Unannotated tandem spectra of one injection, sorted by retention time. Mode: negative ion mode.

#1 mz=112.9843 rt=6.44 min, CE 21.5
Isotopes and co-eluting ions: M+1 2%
68.9943 (100), 112.9842 (10)

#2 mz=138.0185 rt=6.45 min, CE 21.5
138.0184 (100), 108.0204 (12), 111.0074 (6), 90.0336 (5)

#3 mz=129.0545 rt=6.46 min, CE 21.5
99.9244 (100), 85.0280 (84), 101.0227 (44), 129.0546 (30), 85.9934 (27), 63.0889 (25), 101.1261 (24)

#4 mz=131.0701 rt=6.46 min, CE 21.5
113.9249 (100), 99.9243 (49), 87.0437 (34), 131.0700 (16), 85.0644 (10), 98.9378 (6), 97.9285 (4), 103.0068 (4)

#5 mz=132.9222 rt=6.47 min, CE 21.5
115.9194 (100), 132.9222 (18), 100.9322 (8), 116.9197 (4)

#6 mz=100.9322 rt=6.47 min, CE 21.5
100.9322 (100), 70.9179 (2)

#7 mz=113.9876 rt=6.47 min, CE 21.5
69.9976 (100), 68.9942 (100), 97.9299 (70), 113.9876 (17), 83.0541 (4)

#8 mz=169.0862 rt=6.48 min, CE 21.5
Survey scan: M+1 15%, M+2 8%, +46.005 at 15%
125.0959 (100), 169.0860 (37), 70.9948 (20), 71.0488 (10), 125.0593 (7), 97.0643 (5), 134.8934 (4), 123.0797 (3), 58.0211 (3)

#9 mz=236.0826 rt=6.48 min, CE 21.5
178.0401 (100), 176.0246 (61), 103.9187 (53), 236.0832 (27), 145.9296 (24), 174.0082 (22), 87.9237 (17), 169.8768 (12), 118.8600 (11), 209.9723 (10)

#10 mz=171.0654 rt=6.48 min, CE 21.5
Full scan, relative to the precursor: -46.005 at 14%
127.0751 (100), 171.0652 (34), 127.1123 (9), 99.0801 (8), 111.9643 (8), 95.9527 (8), 74.8783 (8), 69.0790 (7), 68.9066 (7)

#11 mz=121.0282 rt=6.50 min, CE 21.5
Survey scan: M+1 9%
121.0282 (100), 94.0284 (4), 76.8735 (2)

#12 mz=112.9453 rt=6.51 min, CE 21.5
68.9943 (100)

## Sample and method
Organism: Solanum lycopersicum
Instrument: Thermo Q Exactive Plus Orbitrap
Preparation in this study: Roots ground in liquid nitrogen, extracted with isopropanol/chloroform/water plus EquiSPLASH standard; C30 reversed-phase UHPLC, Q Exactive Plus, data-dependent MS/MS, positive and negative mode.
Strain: Moneymaker
Treatment: hypoxia (48 h waterlogging)
Method: C30 reversed phase, negative mode
Material: roots
Extract: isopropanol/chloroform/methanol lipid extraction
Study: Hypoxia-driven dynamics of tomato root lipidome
